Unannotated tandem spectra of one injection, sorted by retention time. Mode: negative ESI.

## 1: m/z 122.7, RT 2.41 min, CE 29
ion at 59.8, 41
ion at 77.7, 67
ion at 79.1, 5
ion at 93.9, 14
ion at 103.8, 51
ion at 104.8, 28
ion at 122.9, 999

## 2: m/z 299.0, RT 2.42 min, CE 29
ion at 86.7, 22
ion at 88.8, 253
ion at 100.8, 177
ion at 106.6, 34
ion at 112.9, 361
ion at 114.7, 18
ion at 118.9, 582
ion at 124.9, 54
ion at 130.8, 212
ion at 142.9, 565
ion at 148.3, 29
ion at 149.0, 59
ion at 160.9, 434
ion at 178.8, 999
ion at 254.9, 44
ion at 273.0, 16
ion at 282.0, 35
ion at 283.1, 53

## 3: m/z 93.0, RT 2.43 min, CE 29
ion at 91.8, 108
ion at 92.7, 999

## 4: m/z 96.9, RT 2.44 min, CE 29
ion at 52.7, 20
ion at 96.8, 999

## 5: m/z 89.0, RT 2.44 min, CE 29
ion at 71.0, 1
ion at 88.7, 999

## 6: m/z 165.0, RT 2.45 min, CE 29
ion at 59.8, 76
ion at 73.8, 212
ion at 74.8, 169
ion at 75.8, 75
ion at 86.8, 101
ion at 92.8, 87
ion at 100.8, 130
ion at 101.9, 230
ion at 117.9, 93
ion at 118.9, 105
ion at 121.0, 202
ion at 132.9, 214
ion at 135.7, 228
ion at 136.9, 999
ion at 146.9, 700
ion at 147.9, 109
ion at 148.8, 502
ion at 164.9, 224

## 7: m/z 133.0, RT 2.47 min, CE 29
ion at 114.9, 33
ion at 132.9, 999

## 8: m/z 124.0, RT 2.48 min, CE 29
ion at 59.7, 16
ion at 61.7, 999
ion at 79.5, 640
ion at 91.9, 26
ion at 92.9, 15
ion at 103.7, 35
ion at 104.8, 62
ion at 105.8, 15
ion at 123.7, 264

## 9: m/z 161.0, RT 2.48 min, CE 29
ion at 58.7, 71
ion at 72.8, 164
ion at 80.8, 35
ion at 82.9, 49
ion at 84.9, 67
ion at 86.9, 36
ion at 88.8, 101
ion at 96.8, 95
ion at 100.8, 145
ion at 112.7, 180
ion at 114.7, 59
ion at 116.7, 999
ion at 130.1, 108
ion at 130.8, 328
ion at 132.3, 70
ion at 132.9, 248
ion at 143.0, 150
ion at 161.0, 137

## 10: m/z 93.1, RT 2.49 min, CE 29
ion at 60.9, 2
ion at 92.8, 999

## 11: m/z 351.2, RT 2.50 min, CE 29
ion at 100.9, 24
ion at 112.9, 106
ion at 174.9, 43
ion at 231.0, 80
ion at 241.0, 10
ion at 249.1, 999
ion at 250.0, 65
ion at 267.1, 35
ion at 291.2, 14
ion at 333.1, 227
ion at 334.1, 28

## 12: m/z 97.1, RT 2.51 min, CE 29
ion at 52.8, 999

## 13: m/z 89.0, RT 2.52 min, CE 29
ion at 87.8, 163
ion at 88.7, 999

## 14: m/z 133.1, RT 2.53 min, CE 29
ion at 114.9, 37
ion at 132.9, 999

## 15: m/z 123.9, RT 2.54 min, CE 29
ion at 59.8, 12
ion at 61.6, 999
ion at 79.7, 699
ion at 103.8, 61
ion at 104.9, 135
ion at 105.8, 28
ion at 123.9, 310

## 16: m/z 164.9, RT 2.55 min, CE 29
ion at 73.8, 232
ion at 74.7, 257
ion at 75.8, 110
ion at 86.8, 136
ion at 92.8, 183
ion at 100.7, 160
ion at 101.9, 322
ion at 102.8, 164
ion at 117.9, 127
ion at 120.9, 357
ion at 131.9, 114
ion at 132.9, 385
ion at 136.0, 371
ion at 136.9, 882
ion at 147.0, 999
ion at 148.0, 141
ion at 148.9, 513
ion at 164.9, 563

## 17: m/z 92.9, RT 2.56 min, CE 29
ion at 60.9, 2
ion at 74.0, 1
ion at 92.8, 999

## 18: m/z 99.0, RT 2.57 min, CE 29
ion at 54.7, 33
ion at 98.7, 999

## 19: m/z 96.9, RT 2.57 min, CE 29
ion at 52.7, 25
ion at 96.7, 999

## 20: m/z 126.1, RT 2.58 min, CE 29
ion at 125.1, 254
ion at 126.0, 999

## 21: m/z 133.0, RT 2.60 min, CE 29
ion at 114.8, 39
ion at 132.8, 999

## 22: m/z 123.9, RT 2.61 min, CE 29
ion at 59.9, 27
ion at 61.6, 999
ion at 77.5, 23
ion at 79.0, 103
ion at 79.7, 629
ion at 92.0, 24
ion at 92.9, 18
ion at 103.7, 39
ion at 104.8, 86
ion at 105.9, 15
ion at 123.9, 427

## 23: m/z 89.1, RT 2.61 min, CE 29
ion at 58.9, 1
ion at 70.9, 1
ion at 88.7, 999

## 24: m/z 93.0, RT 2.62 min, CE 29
ion at 92.0, 110
ion at 92.8, 999

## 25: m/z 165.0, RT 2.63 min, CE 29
ion at 73.8, 239
ion at 74.7, 257
ion at 87.0, 104
ion at 92.9, 140
ion at 100.9, 124
ion at 101.9, 373
ion at 117.9, 111
ion at 118.8, 107
ion at 120.9, 285
ion at 131.9, 106
ion at 132.8, 240
ion at 134.1, 123
ion at 135.8, 258
ion at 136.9, 999
ion at 146.8, 811
ion at 148.1, 148
ion at 149.0, 565
ion at 165.0, 268

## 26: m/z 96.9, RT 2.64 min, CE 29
ion at 52.7, 26
ion at 96.8, 999

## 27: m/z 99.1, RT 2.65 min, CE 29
ion at 54.7, 39
ion at 98.8, 999

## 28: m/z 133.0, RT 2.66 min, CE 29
ion at 100.9, 5
ion at 114.1, 5
ion at 114.9, 42
ion at 132.9, 999

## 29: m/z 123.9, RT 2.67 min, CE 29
ion at 59.7, 26
ion at 61.7, 999
ion at 79.5, 906
ion at 92.0, 30
ion at 103.7, 39
ion at 104.8, 71
ion at 105.8, 34
ion at 123.9, 345

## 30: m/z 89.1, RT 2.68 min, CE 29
ion at 88.0, 255
ion at 88.7, 999

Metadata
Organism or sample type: Nicotiana tabacum
Preparation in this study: Lyophilized leaf (6 mg) extracted in methanol with recovery standards on a MicroLab STAR system; split for LC and GC. LC-MS on Thermo LTQ in positive and negative ion modes.
Sample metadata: strain: White Burley; method: LC-MS negative ion mode, Thermo LTQ; material: leaf
Project: M-CMV infected Nicotiana tabacum
Accession: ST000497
